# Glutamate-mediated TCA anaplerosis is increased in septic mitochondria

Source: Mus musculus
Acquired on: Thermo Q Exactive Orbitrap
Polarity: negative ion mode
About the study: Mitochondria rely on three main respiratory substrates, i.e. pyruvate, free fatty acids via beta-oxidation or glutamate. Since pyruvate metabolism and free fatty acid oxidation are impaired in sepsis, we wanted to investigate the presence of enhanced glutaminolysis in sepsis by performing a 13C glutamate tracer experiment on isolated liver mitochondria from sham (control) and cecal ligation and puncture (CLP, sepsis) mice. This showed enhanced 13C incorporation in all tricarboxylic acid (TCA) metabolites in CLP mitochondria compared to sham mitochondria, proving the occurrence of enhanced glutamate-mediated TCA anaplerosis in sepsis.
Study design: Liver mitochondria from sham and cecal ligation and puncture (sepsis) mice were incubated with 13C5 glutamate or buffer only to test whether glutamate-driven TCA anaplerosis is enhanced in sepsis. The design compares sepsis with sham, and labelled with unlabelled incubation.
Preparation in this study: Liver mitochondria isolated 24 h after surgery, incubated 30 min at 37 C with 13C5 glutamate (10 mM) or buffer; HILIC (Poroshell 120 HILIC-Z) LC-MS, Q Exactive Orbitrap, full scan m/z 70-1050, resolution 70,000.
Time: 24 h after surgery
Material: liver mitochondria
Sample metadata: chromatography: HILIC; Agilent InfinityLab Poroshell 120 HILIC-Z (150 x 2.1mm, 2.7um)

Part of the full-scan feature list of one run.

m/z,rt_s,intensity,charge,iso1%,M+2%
331.037,2046,2.1e5,-,-,-
569.268,2046,2.1e5,1,29,-
303.006,2047,1.1e6,-,-,-
317.021,2047,9.8e5,-,-,-
364.952,2047,2.3e5,-,-,-
413.041,2047,2.0e5,-,-,-
328.985,2048,2.7e5,-,-,-
357.014,2048,2.6e5,-,-,-
529.275,2048,5.6e5,1,29,-
425.002,2049,2.1e5,-,-,-
143.992,2049,4.2e5,-,-,-
157.012,2049,2.8e5,-,-,-
370.993,2049,2.1e5,-,-,-
248.998,2049,2.0e5,-,-,-
263.013,2050,1.9e6,1,8,-
331.001,2050,5.9e5,-,-,-
611.278,2050,3.0e5,-,-,-
443.015,2050,2.6e5,-,-,-
583.024,2050,2.6e5,-,-,-
323.110,2050,2.1e5,-,-,-
385.009,2051,1.3e6,-,-,-
399.025,2051,5.8e5,-,-,-
469.009,2051,5.4e5,-,-,-
373.048,2051,3.9e5,-,-,-
481.029,2051,2.1e5,-,-,-
347.012,2052,5.1e5,-,-,-
116.973,2052,4.5e5,-,-,-
345.016,2052,5.1e6,-,-,-
693.280,2052,2.1e5,-,-,-
551.012,2053,4.4e5,1,17,-
455.051,2053,3.1e5,-,-,-
607.021,2053,2.9e5,-,-,-
359.032,2054,8.0e5,1,13,-
413.004,2054,6.7e5,-,-,-
428.023,2054,5.4e5,-,-,-
485.026,2054,5.3e5,1,13,-
510.027,2054,3.9e5,-,-,-
525.018,2054,3.8e5,-,-,-
549.016,2054,3.5e5,-,-,-
665.026,2054,3.2e5,1,17,-
523.039,2054,3.0e5,-,-,-
410.989,2054,2.9e5,-,-,-
829.028,2054,2.5e5,1,24,-
691.018,2054,2.4e5,-,-,-
467.013,2054,6.2e5,1,13,-
495.008,2054,3.6e5,-,-,-
633.014,2054,2.4e5,-,-,-
773.020,2054,2.2e5,-,-,-
689.023,2054,2.0e5,-,-,-
911.029,2054,1.9e5,-,-,-
427.020,2055,4.7e6,-,-,-
509.023,2055,2.7e6,-,-,-
441.036,2055,5.6e5,-,-,-
429.016,2055,4.9e5,1,13,-
346.020,2055,4.5e5,-,-,-
492.992,2055,2.9e5,-,-,-
431.054,2055,2.0e5,-,-,-
649.031,2056,9.4e5,1,20,-
813.034,2056,7.9e5,-,-,-
747.027,2056,3.3e5,1,22,-
592.030,2056,2.4e5,-,-,-
577.011,2056,2.2e5,-,-,-
511.019,2056,1.1e6,-,-,-
567.029,2056,1.1e6,-,-,-
595.060,2056,2.4e5,-,-,-
333.055,2057,6.3e5,-,-,-
513.057,2057,2.0e5,-,-,-
579.065,2058,5.2e5,1,20,-
591.026,2058,1.6e6,-,-,-
731.033,2058,1.1e6,1,22,6
415.059,2058,8.1e5,-,-,-
673.028,2058,7.1e5,-,-,-
497.062,2058,7.0e5,-,-,-
895.035,2058,5.0e5,1,29,10
839.027,2058,4.5e5,-,-,-
977.035,2058,3.9e5,1,29,-
755.030,2058,2.8e5,1,27,-
574.995,2058,2.6e5,1,17,-
814.037,2058,2.0e5,-,-,-
661.067,2059,4.5e5,-,-,-
635.041,2059,2.4e5,-,-,-
880.045,2059,2.4e5,-,-,-
537.018,2060,9.1e5,-,-,-
362.982,2060,2.9e5,-,-,-
716.041,2061,7.7e5,-,-,-
797.039,2061,2.0e6,1,26,8
634.040,2061,9.9e5,-,-,-
701.023,2061,5.6e5,-,-,-
757.025,2062,5.4e5,-,-,-
743.069,2062,2.9e5,-,-,-
825.070,2062,2.0e5,-,-,-
717.042,2062,2.5e5,-,-,-
738.999,2062,2.2e5,1,21,-
633.036,2063,5.2e6,-,-,-
715.038,2063,4.1e6,-,-,-
879.040,2063,1.0e6,-,-,-
593.022,2063,1.0e6,-,-,-
675.024,2063,8.6e5,-,-,-
961.041,2063,8.0e5,1,27,8
1043.041,2063,3.2e5,1,34,-
783.024,2063,2.9e5,1,29,16
70.340,2063,2.2e5,-,-,-
471.035,2063,3.6e5,-,-,-
921.027,2063,3.2e5,-,-,-
619.021,2064,6.6e5,-,-,-
444.986,2065,2.4e5,-,-,-
291.008,2066,1.0e6,-,-,-
656.997,2066,2.6e5,-,-,-
373.011,2071,1.6e6,-,-,-
209.005,2071,4.7e5,-,-,-
455.015,2072,1.2e6,-,-,-
567.008,2079,3.7e5,1,19,10
320.998,2080,3.8e5,-,-,-
485.005,2081,6.1e5,1,15,7
649.010,2081,2.6e5,1,19,-
127.001,2081,2.2e6,-,-,-
403.001,2081,7.1e5,1,11,-
156.991,2081,6.5e5,-,-,-
141.020,2086,2.1e5,-,-,-
611.042,2090,2.4e5,1,29,14
187.010,2091,1.1e6,-,-,-
447.036,2092,1.7e6,1,17,13
529.039,2092,5.7e5,1,22,14
365.033,2092,2.6e6,1,12,14
433.020,2092,4.5e5,-,-,-
283.029,2093,4.4e6,1,5,14
269.014,2093,4.7e5,1,5,-
173.031,2093,3.2e5,1,13,20
157.036,2093,2.7e5,1,16,-
159.015,2093,2.7e5,1,15,-
202.027,2093,2.9e6,1,2,8
343.038,2093,1.9e6,1,22,26
507.045,2093,7.9e5,1,36,23
425.041,2093,5.8e5,1,26,25
284.030,2093,4.4e5,1,27,-
174.002,2093,4.1e5,1,17,17
589.048,2093,4.0e5,1,35,22
351.017,2093,3.9e5,1,11,16
301.027,2093,3.8e5,1,24,26
329.022,2094,2.6e5,1,24,25
187.010,2094,1.3e6,-,-,-
523.022,2094,2.4e5,1,24,21
176.981,2095,2.6e5,1,13,-
441.019,2096,3.3e5,1,19,13
359.015,2096,7.2e5,1,7,12
381.010,2098,6.4e5,-,-,-
299.007,2099,1.6e6,1,8,-
189.008,2099,4.9e5,-,-,-
220.996,2099,2.6e5,-,-,-
463.014,2099,3.1e5,-,-,-
234.976,2102,9.0e5,-,-,-
374.993,2103,2.1e5,1,15,20
202.988,2104,7.6e5,1,5,-
231.979,2104,3.1e5,-,-,-
115.921,2105,2.0e6,-,-,-
234.976,2105,1.5e6,-,-,-
100.934,2105,3.7e5,-,-,-
189.980,2105,3.4e5,1,6,-
316.980,2109,2.0e5,-,-,-
236.972,2110,5.9e5,1,8,-
115.921,2113,1.8e6,-,-,-
101.025,2115,2.9e5,-,-,-
116.921,2115,2.4e5,1,8,-
187.010,2126,2.6e5,-,-,-
115.921,2140,1.4e6,-,-,-
115.921,2175,1.3e6,-,-,-
